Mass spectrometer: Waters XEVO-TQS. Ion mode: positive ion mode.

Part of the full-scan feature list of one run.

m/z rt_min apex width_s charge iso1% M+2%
393.217 10.81 3.4e7 53 - - -
393.153 10.81 3.2e7 47 - - -
392.833 10.81 2.7e7 51 - - -
110.695 10.81 1.9e7 12 - - -
370.679 10.81 1.9e7 6 - - -
393.281 10.83 3.4e7 52 - - -
392.961 10.83 3.1e7 46 - - -
319.390 10.83 1.7e7 16 - - -
393.409 10.84 3.5e7 34 - - -
393.537 10.84 3.1e7 30 - - -
771.981 10.84 2.4e7 9 - - -
393.345 10.86 3.4e7 46 - - -
393.025 10.86 3.1e7 88 - - -
772.046 10.86 2.6e7 10 - - -
772.366 10.86 2.3e7 11 - - -
773.070 10.86 2.1e7 10 - - -
773.326 10.86 2.0e7 6 - - -
695.541 10.86 1.8e7 38 - - -
771.853 10.86 1.7e7 9 - - -
676.462 10.86 1.6e7 12 - - -
772.110 10.88 2.5e7 11 - - -
772.238 10.88 2.4e7 9 - - -
772.302 10.88 2.2e7 12 - - -
772.173 10.88 2.2e7 9 - - -
772.942 10.88 2.1e7 7 - - -
771.789 10.88 2.0e7 5 - - -
772.750 10.88 2.0e7 8 - - -
695.413 10.88 2.0e7 51 - - -
772.494 10.88 1.9e7 5 - - -
772.814 10.88 1.9e7 8 - - -
772.878 10.88 1.8e7 8 - - -
773.262 10.88 1.8e7 4 - - -
772.686 10.88 1.7e7 6 - - -
630.622 10.88 1.6e7 9 - - -
103.138 10.88 1.5e7 4 - - -
773.774 10.88 1.5e7 5 - - -
771.917 10.89 2.2e7 8 - - -
773.198 10.89 2.1e7 9 - - -
773.134 10.89 2.1e7 6 - - -
772.430 10.89 2.1e7 9 - - -
773.966 10.89 1.7e7 5 - - -
80.978 10.91 1.7e7 7 - - -
95.324 10.91 1.5e7 7 - - -
425.167 10.93 1.8e7 31 - - -
278.986 10.94 1.9e7 17 - - -
163.657 10.96 1.7e7 23 - - -
279.178 10.98 1.6e7 11 - - -
271.494 10.98 1.6e7 9 - - -
199.070 10.99 5.6e7 17 - - -
328.547 10.99 2.0e7 11 - - -
442.198 10.99 1.5e7 9 - - -
199.134 11.01 5.9e7 17 - - -
198.942 11.01 5.7e7 17 - - -
199.326 11.01 5.6e7 17 - - -
199.390 11.01 5.4e7 15 - - -
198.878 11.01 4.9e7 17 - - -
199.518 11.01 3.4e7 16 - - -
328.227 11.01 2.7e7 23 - - -
199.582 11.01 2.1e7 9 - - -
202.976 11.01 1.8e7 41 - - -
358.641 11.01 1.8e7 6 - - -
199.454 11.03 4.5e7 18 - - -
198.814 11.03 4.3e7 18 - - -
198.750 11.03 4.2e7 17 - - -
327.715 11.03 3.6e7 24 - - -
198.686 11.03 3.4e7 18 - - -
327.843 11.03 2.8e7 24 - - -
327.779 11.03 2.8e7 21 - - -
370.807 11.03 1.9e7 47 - - -
695.028 11.03 1.6e7 5 - - -
199.262 11.04 5.9e7 17 - - -
199.006 11.04 5.5e7 18 - - -
327.650 11.04 4.6e7 24 - - -
230.320 11.04 3.9e7 356 - - -
328.291 11.04 3.0e7 23 - - -
327.907 11.04 2.7e7 23 - - -
270.149 11.04 2.0e7 17 - - -
442.006 11.04 2.0e7 9 - - -
423.182 11.04 1.9e7 95 - - -
441.878 11.04 1.9e7 21 - - -
319.262 11.04 1.8e7 27 - - -
318.942 11.04 1.8e7 29 - - -
425.039 11.04 1.7e7 9 - - -
95.324 11.04 1.6e7 9 - - -
360.434 11.04 1.6e7 10 - - -
229.871 11.06 3.6e7 330 - - -
326.626 11.06 3.0e7 68 - - -
328.099 11.06 2.8e7 22 - - -
328.035 11.06 2.6e7 20 - - -
328.163 11.06 2.6e7 30 - - -
328.419 11.06 2.6e7 17 - - -
271.430 11.06 1.9e7 52 - - -
328.483 11.06 1.9e7 17 - - -
270.341 11.06 1.8e7 13 - - -
121.070 11.06 1.7e7 12 - - -
81.171 11.06 1.7e7 15 - - -
268.933 11.08 3.7e7 21 - - -
269.445 11.08 3.5e7 20 - - -
328.355 11.08 2.8e7 22 - - -
327.971 11.08 2.6e7 20 - - -
270.726 11.08 2.2e7 65 - - -
270.085 11.08 2.1e7 11 - - -
270.213 11.08 1.8e7 16 - - -
198.622 11.08 1.8e7 10 - - -
270.469 11.08 1.7e7 13 - - -
70.923 11.08 1.7e7 8 - - -
442.134 11.08 1.5e7 8 - - -
268.997 11.09 3.7e7 21 - - -
268.869 11.09 3.5e7 23 - - -
269.509 11.09 3.5e7 15 - - -
268.805 11.09 3.3e7 20 - - -
371.511 11.09 2.0e7 36 - - -
270.598 11.09 1.9e7 17 - - -
68.810 11.09 1.7e7 13 - - -
270.405 11.09 1.7e7 10 - - -
270.021 11.09 1.7e7 8 - - -
422.990 11.09 1.6e7 15 - - -
269.893 11.09 1.5e7 11 - - -
269.189 11.11 4.5e7 17 - - -
269.317 11.11 4.1e7 18 - - -
269.061 11.11 4.1e7 21 - - -
269.381 11.11 4.0e7 18 - - -
268.741 11.11 3.1e7 22 - - -
268.676 11.11 2.7e7 17 - - -
269.573 11.11 2.6e7 14 - - -
270.277 11.11 1.7e7 10 - - -
423.438 11.11 1.7e7 26 - - -
269.125 11.13 4.2e7 19 - - -
269.253 11.13 4.0e7 19 - - -
203.104 11.13 2.0e7 42 - - -
630.110 11.13 1.6e7 14 - - -
256.638 11.14 2.2e7 47 - - -
270.662 11.14 2.1e7 32 - - -
228.527 11.14 2.0e7 13 - - -
202.720 11.14 1.5e7 9 - - -
337.063 11.14 1.4e7 6 - - -
695.284 11.16 2.1e7 74 - - -
175.248 11.16 1.7e7 16 - - -
676.462 11.16 1.7e7 24 - - -
148.543 11.16 1.6e7 6 - - -
694.964 11.16 1.4e7 12 - - -
630.238 11.18 2.0e7 32 - - -
680.688 11.18 1.9e7 44 - - -
695.605 11.18 1.8e7 40 - - -
316.701 11.20 2.0e7 54 - - -
68.938 11.20 1.5e7 11 - - -
312.731 11.21 4.6e7 15 - - -
230.448 11.21 2.9e7 353 - - -
312.667 11.21 2.4e7 14 - - -
481.319 11.21 1.8e7 8 - - -
202.784 11.21 1.8e7 30 - - -
695.028 11.21 1.5e7 13 - - -
313.564 11.23 6.0e7 16 - - -
312.795 11.23 5.9e7 18 - - -
313.692 11.23 2.9e7 16 - - -
313.756 11.23 2.4e7 11 - - -
314.396 11.23 2.1e7 10 - - -
314.076 11.23 2.0e7 7 - - -
313.884 11.23 1.9e7 9 - - -
314.332 11.23 1.9e7 5 - - -
314.140 11.23 1.7e7 11 - - -
695.092 11.23 1.7e7 35 - - -
301.461 11.23 1.7e7 15 - - -
313.948 11.23 1.7e7 9 - - -
314.012 11.23 1.6e7 7 - - -
630.046 11.23 1.6e7 6 - - -
111.015 11.23 1.6e7 7 - - -
70.859 11.23 1.5e7 11 - - -
313.628 11.25 4.2e7 17 - - -
313.820 11.25 2.0e7 8 - - -
203.296 11.25 1.8e7 24 - - -
202.848 11.25 1.8e7 44 - - -
314.204 11.25 1.8e7 9 - - -
676.398 11.25 1.8e7 32 - - -
442.326 11.25 1.7e7 6 - - -
319.390 11.25 1.5e7 8 - - -
175.312 11.25 1.4e7 8 - - -
441.942 11.26 1.8e7 18 - - -
314.268 11.26 1.6e7 9 - - -
82.772 11.26 1.5e7 11 - - -
150.144 11.28 1.6e7 12 - - -
371.447 11.30 2.1e7 48 - - -
534.331 11.31 2.3e7 15 - - -
270.854 11.31 2.3e7 189 - - -
534.395 11.31 2.2e7 14 - - -
214.119 11.31 2.1e7 148 - - -
100.384 11.31 2.0e7 43 - - -
534.587 11.31 1.7e7 9 - - -
425.039 11.31 1.6e7 12 - - -
175.055 11.31 1.6e7 14 - - -
422.862 11.31 1.5e7 7 - - -
360.114 11.31 1.5e7 7 - - -
534.011 11.33 2.2e7 12 - - -
534.139 11.33 2.1e7 12 - - -
533.947 11.33 2.0e7 10 - - -
213.990 11.33 1.9e7 48 - - -
214.503 11.33 1.7e7 32 - - -
150.016 11.33 1.6e7 19 - - -
80.658 11.33 1.4e7 6 - - -
534.075 11.35 2.0e7 12 - - -
533.883 11.35 1.7e7 6 - - -
135.927 11.35 1.7e7 8 - - -
425.103 11.35 1.7e7 7 - - -
136.055 11.35 1.5e7 5 - - -
214.375 11.36 2.4e7 141 - - -
534.203 11.36 2.2e7 12 - - -
534.267 11.36 2.2e7 12 - - -
202.912 11.36 2.0e7 52 - - -
758.089 11.36 2.0e7 5 - - -
534.523 11.36 1.8e7 11 - - -
213.926 11.36 1.8e7 50 - - -
319.006 11.36 1.5e7 6 - - -
758.153 11.38 2.1e7 7 - - -
757.897 11.38 2.0e7 5 - - -
757.961 11.38 1.9e7 5 - - -
534.459 11.38 1.9e7 12 - - -
99.615 11.38 1.8e7 31 - - -
415.179 11.38 1.6e7 8 - - -
758.217 11.40 2.1e7 6 - - -
758.025 11.40 2.0e7 6 - - -
423.374 11.40 1.8e7 38 - - -
442.070 11.40 1.6e7 18 - - -
135.863 11.40 1.6e7 21 - - -
441.814 11.41 2.1e7 44 - - -
58.691 11.41 2.0e7 23 - - -
442.262 11.41 1.8e7 25 - - -
368.758 11.41 1.5e7 8 - - -
680.752 11.43 2.0e7 31 - - -
102.817 11.43 1.8e7 10 - - -
678.831 11.43 1.7e7 21 - - -
214.439 11.45 1.9e7 34 - - -
481.255 11.45 1.8e7 17 - - -
103.330 11.45 1.8e7 9 - - -
409.096 11.45 1.7e7 15 - - -
388.927 11.46 4.0e7 18 - - -
388.735 11.46 2.9e7 15 - - -
103.266 11.46 2.1e7 16 - - -
203.040 11.46 2.1e7 41 - - -
389.696 11.46 2.1e7 11 - - -
423.310 11.46 1.9e7 55 - - -
422.990 11.46 1.7e7 12 - - -
409.160 11.46 1.6e7 8 - - -
389.183 11.48 4.7e7 17 - - -
388.863 11.48 4.1e7 16 - - -
389.439 11.48 4.0e7 17 - - -
389.503 11.48 3.7e7 17 - - -
389.567 11.48 3.2e7 15 - - -
389.632 11.48 2.7e7 13 - - -
103.074 11.48 2.2e7 20 - - -
103.010 11.48 2.2e7 19 - - -
389.760 11.48 2.0e7 7 - - -
132.661 11.48 1.7e7 15 - - -
389.119 11.50 5.0e7 18 - - -
389.247 11.50 5.0e7 15 - - -
389.311 11.50 4.8e7 16 - - -
564.231 11.50 4.7e7 25 - - -
388.991 11.50 4.5e7 18 - - -
389.055 11.50 4.4e7 18 - - -
389.375 11.50 4.3e7 18 - - -
563.910 11.50 3.7e7 23 - - -
388.799 11.50 3.3e7 18 - - -
568.776 11.50 2.2e7 12 - - -
547.392 11.50 2.1e7 13 - - -
93.211 11.50 2.1e7 12 - - -
103.138 11.50 2.0e7 19 - - -
409.288 11.50 1.8e7 13 - - -
565.063 11.50 1.7e7 4 - - -
564.295 11.51 4.7e7 26 - - -
569.288 11.51 4.2e7 24 - - -
569.224 11.51 3.8e7 25 - - -
569.032 11.51 3.7e7 22 - - -
569.416 11.51 3.7e7 24 - - -
569.160 11.51 3.6e7 25 - - -
569.481 11.51 3.5e7 22 - - -
568.968 11.51 3.5e7 23 - - -
569.352 11.51 3.5e7 23 - - -
569.096 11.51 3.5e7 23 - - -
563.846 11.51 3.1e7 24 - - -
568.904 11.51 3.0e7 27 - - -
569.673 11.51 2.8e7 11 - - -
569.609 11.51 2.8e7 20 - - -
568.840 11.51 2.6e7 21 - - -
120.685 11.51 2.6e7 22 - - -
133.045 11.51 2.5e7 227 - - -
117.739 11.51 2.4e7 18 - - -
547.328 11.51 2.3e7 13 - - -
80.914 11.51 2.1e7 149 - - -
103.202 11.51 2.1e7 17 - - -
569.737 11.51 2.1e7 12 - - -
547.200 11.51 2.1e7 18 - - -
547.264 11.51 2.0e7 17 - - -
563.782 11.51 2.0e7 12 - - -
102.945 11.51 1.9e7 16 - - -
547.072 11.51 1.9e7 12 - - -
110.887 11.51 1.8e7 6 - - -
111.143 11.51 1.8e7 8 - - -
55.232 11.51 1.7e7 11 - - -
59.267 11.51 1.7e7 5 - - -
295.634 11.53 5.4e7 17 - - -
564.359 11.53 4.8e7 24 - - -
564.167 11.53 4.5e7 25 - - -
564.423 11.53 4.4e7 24 - - -
564.103 11.53 4.4e7 26 - - -
564.487 11.53 4.3e7 24 - - -
564.039 11.53 4.1e7 24 - - -
563.974 11.53 4.0e7 25 - - -
121.198 11.53 3.9e7 28 - - -
121.070 11.53 3.6e7 21 - - -
121.134 11.53 3.6e7 27 - - -
121.005 11.53 3.5e7 32 - - -
120.941 11.53 3.5e7 28 - - -
121.262 11.53 3.4e7 53 - - -
296.275 11.53 3.4e7 15 - - -
120.877 11.53 3.3e7 29 - - -
69.066 11.53 3.1e7 23 - - -
120.813 11.53 3.1e7 23 - - -
121.326 11.53 3.1e7 25 - - -
69.194 11.53 3.1e7 19 - - -
68.938 11.53 3.0e7 41 - - -
569.545 11.53 3.0e7 24 - - -
295.891 11.53 2.9e7 14 - - -
69.002 11.53 2.7e7 49 - - -
564.743 11.53 2.7e7 24 - - -
68.810 11.53 2.7e7 43 - - -
69.258 11.53 2.5e7 20 - - -
96.861 11.53 2.5e7 31 - - -
118.316 11.53 2.2e7 24 - - -
296.531 11.53 2.2e7 7 - - -
81.107 11.53 2.2e7 58 - - -
117.803 11.53 2.2e7 67 - - -
81.042 11.53 2.1e7 163 - - -
81.171 11.53 2.1e7 44 - - -
80.786 11.53 2.1e7 68 - - -
69.322 11.53 2.0e7 13 - - -
547.008 11.53 1.9e7 12 - - -
547.456 11.53 1.9e7 13 - - -
630.174 11.53 1.8e7 41 - - -
92.827 11.53 1.8e7 10 - - -
564.551 11.55 4.0e7 25 - - -
139.065 11.55 3.9e7 20 - - -
564.679 11.55 3.5e7 24 - - -
138.617 11.55 2.5e7 17 - - -
564.807 11.55 2.5e7 18 - - -
139.385 11.55 2.5e7 12 - - -
132.917 11.55 2.4e7 176 - - -
547.136 11.55 2.1e7 13 - - -
276.937 11.55 2.0e7 61 - - -
68.554 11.55 2.0e7 9 - - -
94.684 11.55 1.9e7 12 - - -
564.999 11.55 1.8e7 12 - - -
564.935 11.55 1.8e7 12 - - -
111.015 11.55 1.8e7 7 - - -
203.104 11.55 1.8e7 9 - - -
676.334 11.55 1.8e7 30 - - -
111.079 11.55 1.8e7 20 - - -
565.319 11.55 1.8e7 8 - - -
423.374 11.55 1.7e7 7 - - -
139.001 11.56 3.7e7 20 - - -
139.129 11.56 3.5e7 18 - - -
296.211 11.56 3.5e7 14 - - -
138.809 11.56 3.4e7 18 - - -
295.763 11.56 3.4e7 15 - - -
139.321 11.56 3.4e7 17 - - -
296.147 11.56 3.3e7 15 - - -
138.873 11.56 3.2e7 18 - - -
296.083 11.56 3.1e7 15 - - -
68.874 11.56 2.9e7 30 - - -
69.130 11.56 2.9e7 29 - - -
296.339 11.56 2.9e7 15 - - -
68.746 11.56 2.8e7 24 - - -
80.978 11.56 2.5e7 82 - - -
68.618 11.56 2.2e7 18 - - -
82.836 11.56 2.1e7 20 - - -
93.083 11.56 2.0e7 16 - - -
423.246 11.56 1.9e7 49 - - -
55.040 11.56 1.8e7 11 - - -
295.699 11.58 4.6e7 15 - - -
564.615 11.58 3.5e7 24 - - -
138.937 11.58 3.4e7 18 - - -
295.827 11.58 3.2e7 16 - - -
138.745 11.58 3.1e7 19 - - -
296.403 11.58 3.1e7 13 - - -
294.610 11.58 3.1e7 16 - - -
139.257 11.58 3.0e7 18 - - -
296.019 11.58 3.0e7 16 - - -
295.955 11.58 3.0e7 15 - - -
138.681 11.58 2.9e7 18 - - -
296.467 11.58 2.7e7 14 - - -
68.682 11.58 2.5e7 25 - - -
564.871 11.58 2.2e7 9 - - -
228.527 11.58 2.1e7 33 - - -
139.193 11.60 3.3e7 21 - - -
97.053 11.60 2.7e7 43 - - -
97.118 11.60 2.5e7 29 - - -
95.260 11.60 2.4e7 41 - - -
97.246 11.60 2.3e7 41 - - -
133.173 11.60 2.3e7 185 - - -
132.853 11.60 2.3e7 194 - - -
94.812 11.60 2.2e7 44 - - -
277.449 11.60 2.1e7 82 - - -
